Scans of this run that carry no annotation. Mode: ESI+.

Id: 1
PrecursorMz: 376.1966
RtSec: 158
peaks:
- [133.0982, 5]
- [136.0618, 26]
- [137.0608, 7]
- [162.0737, 5]
- [171.0638, 6]
- [190.9690, 7]
- [195.1388, 7]
- [205.1223, 6]
- [216.0871, 5]
- [299.1083, 26]
- [358.1874, 8]
- [360.1973, 7]
- [376.1967, 100]

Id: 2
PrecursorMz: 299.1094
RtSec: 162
peaks:
- [136.0608, 5]
- [155.0286, 3]
- [173.0452, 3]
- [175.0826, 4]
- [193.0640, 3]
- [197.0430, 3]
- [213.0721, 5]
- [237.1069, 3]
- [272.1524, 4]
- [281.0963, 3]
- [284.0528, 4]
- [299.1085, 100]

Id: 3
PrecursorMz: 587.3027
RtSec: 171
peaks:
- [136.0606, 7]
- [209.0799, 8]
- [227.0850, 10]
- [267.0254, 5]
- [275.0744, 10]
- [277.0898, 10]
- [309.1342, 6]
- [309.1703, 6]
- [313.1254, 35]
- [313.1628, 6]
- [314.1277, 7]
- [495.2601, 6]
- [517.2244, 6]
- [587.3023, 100]

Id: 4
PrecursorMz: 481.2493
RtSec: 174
peaks:
- [136.0599, 7]
- [172.1083, 5]
- [178.1180, 12]
- [192.0741, 5]
- [201.1204, 5]
- [205.1298, 57]
- [272.1458, 7]
- [281.0755, 7]
- [298.1736, 11]
- [299.1090, 100]
- [300.1147, 17]
- [301.1203, 7]
- [446.1672, 6]
- [479.2163, 6]

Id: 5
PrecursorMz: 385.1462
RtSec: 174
peaks:
- [105.0687, 5]
- [157.1480, 4]
- [178.1189, 11]
- [183.1480, 11]
- [184.1515, 5]
- [205.1302, 100]
- [206.1331, 6]
- [299.1073, 4]
- [365.2308, 4]
- [385.1456, 13]

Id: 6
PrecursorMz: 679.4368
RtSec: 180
peaks:
- [136.0614, 7]
- [275.2000, 5]
- [317.1471, 6]
- [340.7022, 4]
- [349.1984, 27]
- [350.2031, 6]
- [351.2119, 100]
- [352.2169, 23]
- [353.2274, 24]
- [354.2342, 9]
- [385.1859, 4]
- [393.2063, 6]

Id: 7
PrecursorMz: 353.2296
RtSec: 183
peaks:
- [105.0685, 7]
- [109.0674, 4]
- [120.0594, 5]
- [134.1006, 5]
- [136.0631, 5]
- [143.0570, 4]
- [149.0943, 3]
- [185.1052, 6]
- [196.1248, 5]
- [277.1524, 4]
- [323.1111, 5]
- [333.2229, 5]
- [351.2135, 27]
- [353.2280, 100]

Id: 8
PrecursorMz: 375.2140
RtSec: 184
peaks:
- [163.0706, 100]
- [164.0697, 16]
- [165.0885, 19]
- [177.0880, 12]
- [195.0977, 25]
- [225.1076, 41]
- [229.1359, 12]
- [239.1221, 25]
- [244.1243, 13]
- [257.1266, 21]
- [286.1280, 12]
- [304.1411, 17]
- [373.2004, 12]
- [375.2141, 37]

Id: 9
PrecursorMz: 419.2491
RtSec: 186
peaks:
- [136.0601, 5]
- [177.0873, 100]
- [207.0976, 33]
- [208.0974, 5]
- [209.1169, 4]
- [283.1497, 61]
- [301.1599, 13]
- [302.1542, 5]
- [306.1701, 6]
- [307.1687, 5]
- [329.1938, 6]
- [359.1992, 9]
- [377.2097, 5]
- [419.2505, 25]

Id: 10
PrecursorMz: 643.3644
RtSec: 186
peaks:
- [150.1259, 9]
- [189.0939, 8]
- [241.1561, 7]
- [275.0729, 8]
- [277.0880, 18]
- [349.2114, 7]
- [386.1692, 7]
- [386.2005, 7]
- [400.1924, 8]
- [405.2021, 7]
- [545.2972, 12]
- [554.7123, 7]
- [640.3058, 7]
- [643.3651, 100]

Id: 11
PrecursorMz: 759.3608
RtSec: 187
peaks:
- [235.0964, 5]
- [253.1086, 4]
- [271.1177, 5]
- [279.0879, 21]
- [297.0995, 31]
- [298.1028, 5]
- [315.1102, 66]
- [316.1139, 13]
- [333.1185, 9]
- [519.2255, 100]
- [520.2300, 27]
- [521.2304, 11]
- [523.2194, 5]

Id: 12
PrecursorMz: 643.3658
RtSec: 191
peaks:
- [197.1524, 2]
- [275.0729, 11]
- [277.0509, 2]
- [277.0890, 21]
- [278.0905, 3]
- [389.2678, 2]
- [391.2861, 4]
- [501.2384, 2]
- [545.2903, 7]
- [546.2988, 2]
- [551.3210, 3]
- [552.3287, 2]
- [573.2867, 4]
- [643.3650, 100]

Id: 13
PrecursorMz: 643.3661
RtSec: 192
peaks:
- [149.1308, 1]
- [269.2116, 1]
- [275.0746, 5]
- [276.0803, 2]
- [277.0897, 13]
- [278.0909, 2]
- [389.2668, 2]
- [453.2465, 2]
- [545.2943, 4]
- [546.2952, 2]
- [551.3199, 2]
- [571.3025, 1]
- [573.2868, 3]
- [643.3660, 100]

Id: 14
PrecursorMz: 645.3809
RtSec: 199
peaks:
- [133.0717, 6]
- [233.1886, 7]
- [275.0748, 12]
- [277.0909, 27]
- [285.0748, 14]
- [286.0737, 7]
- [333.1964, 17]
- [335.1800, 20]
- [336.1827, 17]
- [367.1348, 7]
- [464.7173, 6]
- [643.2285, 9]
- [643.3635, 13]
- [645.3821, 100]

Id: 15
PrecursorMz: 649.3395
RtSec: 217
peaks:
- [235.1993, 9]
- [252.1330, 8]
- [286.2500, 9]
- [327.2532, 7]
- [335.2252, 8]
- [347.0890, 8]
- [372.1401, 8]
- [479.1620, 7]
- [487.2846, 34]
- [488.2894, 10]
- [646.3335, 8]
- [647.2935, 8]
- [647.3240, 8]
- [649.3417, 100]

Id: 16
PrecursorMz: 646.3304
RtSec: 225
peaks:
- [145.0486, 15]
- [163.0587, 21]
- [211.2052, 32]
- [261.1302, 12]
- [285.2432, 68]
- [286.2440, 13]
- [303.2510, 100]
- [304.2543, 33]
- [311.0785, 11]
- [325.1051, 16]
- [333.1560, 27]
- [466.3095, 13]
- [487.2880, 15]
- [646.3323, 21]

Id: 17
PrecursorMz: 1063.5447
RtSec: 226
peaks:
- [119.0892, 4]
- [147.0649, 4]
- [285.2410, 4]
- [303.2540, 5]
- [333.1575, 6]
- [647.3302, 6]
- [649.1723, 5]
- [649.2475, 6]
- [649.3401, 100]
- [650.3433, 30]
- [651.3433, 17]
- [652.3386, 5]

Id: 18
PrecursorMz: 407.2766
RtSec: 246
peaks:
- [138.0203, 19]
- [156.0301, 15]
- [157.0340, 5]
- [198.0446, 39]
- [284.2572, 8]
- [346.0716, 6]
- [348.2206, 10]
- [350.2258, 6]
- [366.2263, 5]
- [405.2987, 8]
- [407.2764, 100]

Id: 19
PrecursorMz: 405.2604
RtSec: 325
peaks:
- [136.0640, 6]
- [293.1375, 7]
- [405.2616, 100]

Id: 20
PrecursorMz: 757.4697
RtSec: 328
peaks:
- [133.0822, 4]
- [165.0770, 6]
- [234.1889, 3]
- [277.2851, 5]
- [423.7251, 5]
- [558.0806, 4]
- [753.5260, 7]
- [754.5255, 4]
- [755.5128, 4]
- [757.4697, 100]

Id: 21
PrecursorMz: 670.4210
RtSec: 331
peaks:
- [199.0919, 6]
- [277.1192, 7]
- [670.4202, 100]

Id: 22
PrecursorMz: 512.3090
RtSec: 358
peaks:
- [109.1021, 12]
- [113.1359, 16]
- [156.0353, 18]
- [239.2370, 30]
- [240.2358, 23]
- [257.2419, 18]
- [266.0921, 17]
- [275.9599, 14]
- [313.2707, 42]
- [314.2707, 19]
- [331.2824, 100]
- [332.2863, 39]
- [376.2581, 20]
- [512.3107, 31]

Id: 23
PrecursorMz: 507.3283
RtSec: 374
peaks:
- [155.0704, 10]
- [177.0883, 23]
- [178.0852, 6]
- [232.0984, 5]
- [253.1467, 13]
- [326.2540, 5]
- [381.1866, 14]
- [421.2204, 7]
- [507.3279, 100]

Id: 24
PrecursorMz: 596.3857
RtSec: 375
peaks:
- [156.0690, 12]
- [469.2511, 10]
- [536.3359, 12]
- [589.7802, 13]
- [592.4334, 12]
- [596.3850, 100]

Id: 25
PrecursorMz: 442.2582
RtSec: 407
peaks:
- [112.0737, 6]
- [124.0545, 5]
- [136.0602, 5]
- [178.1200, 5]
- [194.0763, 15]
- [205.0250, 5]
- [213.0624, 4]
- [276.2315, 12]
- [320.2120, 4]
- [348.2420, 5]
- [382.2354, 7]
- [383.2356, 8]
- [406.0519, 6]
- [442.2591, 100]

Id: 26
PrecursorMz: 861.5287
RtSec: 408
peaks:
- [181.0706, 5]
- [194.0777, 6]
- [213.0578, 8]
- [276.2277, 7]
- [348.2537, 5]
- [348.2898, 5]
- [382.2399, 24]
- [383.2401, 8]
- [384.2374, 6]
- [442.2583, 100]
- [442.3371, 5]
- [443.2133, 6]
- [443.2607, 33]
- [444.2599, 10]

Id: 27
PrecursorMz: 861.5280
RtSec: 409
peaks:
- [194.0782, 6]
- [213.0595, 9]
- [276.2284, 16]
- [382.2370, 18]
- [442.2581, 100]
- [443.2613, 21]
- [444.2616, 11]

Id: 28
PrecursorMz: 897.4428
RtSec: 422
peaks:
- [276.2217, 7]
- [326.2671, 17]
- [327.2668, 6]
- [348.2469, 18]
- [349.2493, 8]
- [378.2100, 5]
- [400.1932, 17]
- [401.2005, 5]
- [460.2159, 100]
- [461.1902, 15]
- [461.2224, 18]
- [462.2133, 9]
- [462.2724, 8]
- [463.2104, 5]

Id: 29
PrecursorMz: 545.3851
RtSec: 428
peaks:
- [185.1384, 6]
- [209.0941, 6]
- [242.1650, 6]
- [315.1525, 6]
- [317.0853, 5]
- [317.1787, 56]
- [318.1793, 21]
- [319.1842, 12]
- [335.1879, 100]
- [336.1901, 22]
- [353.1976, 5]
- [527.0135, 6]
- [543.2984, 6]

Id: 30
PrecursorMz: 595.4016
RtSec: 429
peaks:
- [268.1588, 6]
- [301.2020, 19]
- [317.1781, 81]
- [318.1808, 24]
- [319.2061, 5]
- [324.1924, 4]
- [335.1896, 100]
- [336.1956, 41]
- [337.1876, 10]
- [342.1729, 5]
- [478.2988, 6]
- [547.3741, 7]
- [593.3294, 6]
- [595.4020, 5]

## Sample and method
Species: Alcyonacea (coral)
Acquired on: maXis 4G
Preparation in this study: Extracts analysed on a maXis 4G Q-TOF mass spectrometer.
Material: coral extract
Method: maXis 4G, LC-MS/MS
Project: SIO coral
Repository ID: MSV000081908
